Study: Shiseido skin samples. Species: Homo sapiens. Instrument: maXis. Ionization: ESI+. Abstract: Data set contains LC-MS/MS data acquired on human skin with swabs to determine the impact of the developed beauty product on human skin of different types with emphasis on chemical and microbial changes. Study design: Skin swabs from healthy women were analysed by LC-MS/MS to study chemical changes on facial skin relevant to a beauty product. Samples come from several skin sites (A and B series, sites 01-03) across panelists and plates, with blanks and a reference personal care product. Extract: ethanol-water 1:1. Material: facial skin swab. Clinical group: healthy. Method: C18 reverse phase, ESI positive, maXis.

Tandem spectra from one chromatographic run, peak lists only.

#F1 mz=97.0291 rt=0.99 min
  Masse 87.0007, Int. 100

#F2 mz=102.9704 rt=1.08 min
  Masse 84.9607, Int. 100
  Masse 85.3545, Int. 5
  Masse 91.0988, Int. 14
  Masse 91.2008, Int. 6
  Masse 102.9682, Int. 26

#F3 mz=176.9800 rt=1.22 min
  Masse 115.9640, Int. 15
  Masse 138.9649, Int. 10
  Masse 140.9568, Int. 45
  Masse 155.9760, Int. 31
  Masse 157.9556, Int. 16
  Masse 158.0279, Int. 9
  Masse 158.9727, Int. 27
  Masse 168.9661, Int. 27
  Masse 174.9705, Int. 9
  Masse 176.9830, Int. 100

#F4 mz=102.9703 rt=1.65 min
  Masse 79.0189, Int. 16
  Masse 84.9590, Int. 100
  Masse 88.0235, Int. 60
  Masse 97.0270, Int. 23
  Masse 102.9724, Int. 24

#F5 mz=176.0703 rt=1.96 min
  Masse 112.9885, Int. 2
  Masse 113.0379, Int. 3
  Masse 125.0020, Int. 2
  Masse 130.9996, Int. 3
  Masse 132.0456, Int. 3
  Masse 138.9581, Int. 2
  Masse 139.9473, Int. 2
  Masse 140.9614, Int. 8
  Masse 141.0513, Int. 5
  Masse 141.9573, Int. 2
  Masse 144.9827, Int. 4
  Masse 145.0147, Int. 3
  Masse 148.0269, Int. 3
  Masse 153.9587, Int. 2
  Masse 154.0569, Int. 27
  Masse 155.9715, Int. 4
  Masse 156.9742, Int. 10
  Masse 157.9606, Int. 4
  Masse 157.9902, Int. 3
  Masse 158.9790, Int. 3
  Masse 171.0353, Int. 2
  Masse 176.0706, Int. 100

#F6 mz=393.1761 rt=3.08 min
  Masse 133.0908, Int. 4
  Masse 181.0448, Int. 4
  Masse 189.0454, Int. 16
  Masse 207.0538, Int. 20
  Masse 225.0621, Int. 4
  Masse 233.0685, Int. 23
  Masse 251.0797, Int. 11
  Masse 277.0964, Int. 19
  Masse 321.1190, Int. 4
  Masse 326.1376, Int. 5
  Masse 338.6727, Int. 4
  Masse 347.1394, Int. 4
  Masse 348.1614, Int. 10
  Masse 352.8618, Int. 5
  Masse 359.1840, Int. 9
  Masse 359.6805, Int. 9
  Masse 364.3783, Int. 4
  Masse 365.1481, Int. 4
  Masse 370.1732, Int. 100
  Masse 370.6773, Int. 50
  Masse 371.1807, Int. 4
  Masse 375.2096, Int. 5

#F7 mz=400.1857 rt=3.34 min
  Masse 184.9930, Int. 20
  Masse 199.1850, Int. 17
  Masse 207.1107, Int. 26
  Masse 221.1426, Int. 14
  Masse 233.1327, Int. 17
  Masse 251.1479, Int. 30
  Masse 277.1633, Int. 47
  Masse 285.7131, Int. 22
  Masse 292.9808, Int. 18
  Masse 295.1830, Int. 15
  Masse 303.1909, Int. 21
  Masse 348.2226, Int. 20
  Masse 361.1251, Int. 23
  Masse 363.3166, Int. 17
  Masse 366.2897, Int. 40
  Masse 368.9780, Int. 17
  Masse 369.2893, Int. 20
  Masse 370.2290, Int. 23
  Masse 377.2787, Int. 100
  Masse 377.7788, Int. 66
  Masse 379.2709, Int. 13
  Masse 381.0335, Int. 15

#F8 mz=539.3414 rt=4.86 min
  Masse 87.0448, Int. 14
  Masse 87.0856, Int. 9
  Masse 89.0620, Int. 12
  Masse 103.0751, Int. 100
  Masse 117.0903, Int. 53
  Masse 131.1046, Int. 11
  Masse 133.0864, Int. 23
  Masse 147.1037, Int. 69
  Masse 161.1176, Int. 36
  Masse 162.1206, Int. 10
  Masse 177.1132, Int. 23
  Masse 180.1029, Int. 9
  Masse 191.1306, Int. 14
  Masse 221.1359, Int. 13
  Masse 235.1513, Int. 12
  Masse 301.1675, Int. 9
  Masse 403.2197, Int. 9
  Masse 498.4920, Int. 19
  Masse 507.4943, Int. 11
  Masse 536.3095, Int. 10
  Masse 537.2903, Int. 37
  Masse 537.7962, Int. 39

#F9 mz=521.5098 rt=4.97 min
  Masse 226.9000, Int. 15
  Masse 250.9208, Int. 14
  Masse 301.9030, Int. 16
  Masse 350.8722, Int. 13
  Masse 396.8524, Int. 12
  Masse 400.7827, Int. 16
  Masse 419.4200, Int. 18
  Masse 426.8487, Int. 13
  Masse 440.1573, Int. 13
  Masse 453.9454, Int. 17
  Masse 482.4722, Int. 12
  Masse 498.4988, Int. 22
  Masse 499.0003, Int. 14
  Masse 499.1482, Int. 12
  Masse 503.5785, Int. 12
  Masse 507.5002, Int. 100
  Masse 507.9988, Int. 26
  Masse 508.0885, Int. 13
  Masse 508.5083, Int. 13
  Masse 512.3467, Int. 12
  Masse 518.4954, Int. 19
  Masse 519.3248, Int. 55

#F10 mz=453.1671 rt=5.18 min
  Masse 87.0841, Int. 4
  Masse 103.0658, Int. 3
  Masse 147.1036, Int. 4
  Masse 160.0736, Int. 4
  Masse 180.0924, Int. 3
  Masse 229.1473, Int. 3
  Masse 269.9207, Int. 4
  Masse 270.1327, Int. 3
  Masse 277.8556, Int. 3
  Masse 294.1533, Int. 3
  Masse 319.1473, Int. 4
  Masse 321.8226, Int. 4
  Masse 325.1719, Int. 4
  Masse 368.8763, Int. 3
  Masse 377.2106, Int. 4
  Masse 385.3890, Int. 3
  Masse 413.2163, Int. 5
  Masse 420.8828, Int. 3
  Masse 423.7217, Int. 3
  Masse 438.7069, Int. 4
  Masse 447.4699, Int. 3
  Masse 453.1666, Int. 100

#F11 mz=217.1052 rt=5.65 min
  Masse 95.0844, Int. 9
  Masse 119.1149, Int. 2
  Masse 123.1184, Int. 7
  Masse 128.0496, Int. 9
  Masse 136.9380, Int. 7
  Masse 198.9560, Int. 6
  Masse 207.0878, Int. 9
  Masse 217.1056, Int. 100

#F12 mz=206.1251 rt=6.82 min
  Masse 81.0703, Int. 47
  Masse 95.0855, Int. 46
  Masse 122.1104, Int. 36
  Masse 139.1152, Int. 46
  Masse 149.0100, Int. 95
  Masse 150.0138, Int. 32
  Masse 159.0785, Int. 35
  Masse 165.0951, Int. 46
  Masse 167.0290, Int. 100
  Masse 170.9649, Int. 22
  Masse 173.8074, Int. 5
  Masse 175.1459, Int. 35
  Masse 177.1632, Int. 27
  Masse 187.1192, Int. 43
  Masse 188.1266, Int. 11
  Masse 189.0424, Int. 41
  Masse 193.1193, Int. 45
  Masse 197.8500, Int. 7

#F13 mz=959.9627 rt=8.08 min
  Masse 169.1328, Int. 23
  Masse 301.2178, Int. 20
  Masse 323.1877, Int. 27
  Masse 328.2341, Int. 21
  Masse 384.8399, Int. 16
  Masse 461.3072, Int. 21
  Masse 473.2663, Int. 16
  Masse 605.4116, Int. 19
  Masse 624.5293, Int. 17
  Masse 631.8234, Int. 26
  Masse 643.6400, Int. 34
  Masse 719.4119, Int. 23
  Masse 775.4786, Int. 29
  Masse 783.7236, Int. 18
  Masse 791.4247, Int. 23
  Masse 848.6912, Int. 16
  Masse 928.6099, Int. 17
  Masse 930.0900, Int. 31
  Masse 956.6115, Int. 22
  Masse 957.1837, Int. 29
  Masse 957.5615, Int. 29
  Masse 959.9648, Int. 100

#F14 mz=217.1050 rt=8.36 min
  Masse 134.0997, Int. 30
  Masse 173.0950, Int. 17
  Masse 200.9235, Int. 12
  Masse 217.1067, Int. 100

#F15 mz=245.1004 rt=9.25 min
  Masse 93.0910, Int. 3
  Masse 107.9647, Int. 14
  Masse 124.0914, Int. 13
  Masse 176.0646, Int. 16
  Masse 181.9766, Int. 21
  Masse 182.8949, Int. 15
  Masse 203.1433, Int. 16
  Masse 205.1278, Int. 18
  Masse 216.1184, Int. 16
  Masse 228.0595, Int. 3
  Masse 245.1023, Int. 100

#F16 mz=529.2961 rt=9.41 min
  Masse 109.1006, Int. 8
  Masse 142.9380, Int. 100
  Masse 144.9352, Int. 8
  Masse 158.9164, Int. 9
  Masse 160.9474, Int. 8
  Masse 173.1509, Int. 7
  Masse 290.9658, Int. 12
  Masse 294.9382, Int. 14
  Masse 326.9448, Int. 7
  Masse 349.9139, Int. 13
  Masse 359.0048, Int. 8
  Masse 422.7978, Int. 10
  Masse 462.9255, Int. 5
  Masse 463.0735, Int. 5
  Masse 511.2837, Int. 34
  Masse 511.5003, Int. 8
  Masse 511.5626, Int. 10
  Masse 512.3005, Int. 30
  Masse 526.4229, Int. 7
  Masse 526.4863, Int. 7
  Masse 527.2480, Int. 7
  Masse 529.3024, Int. 7
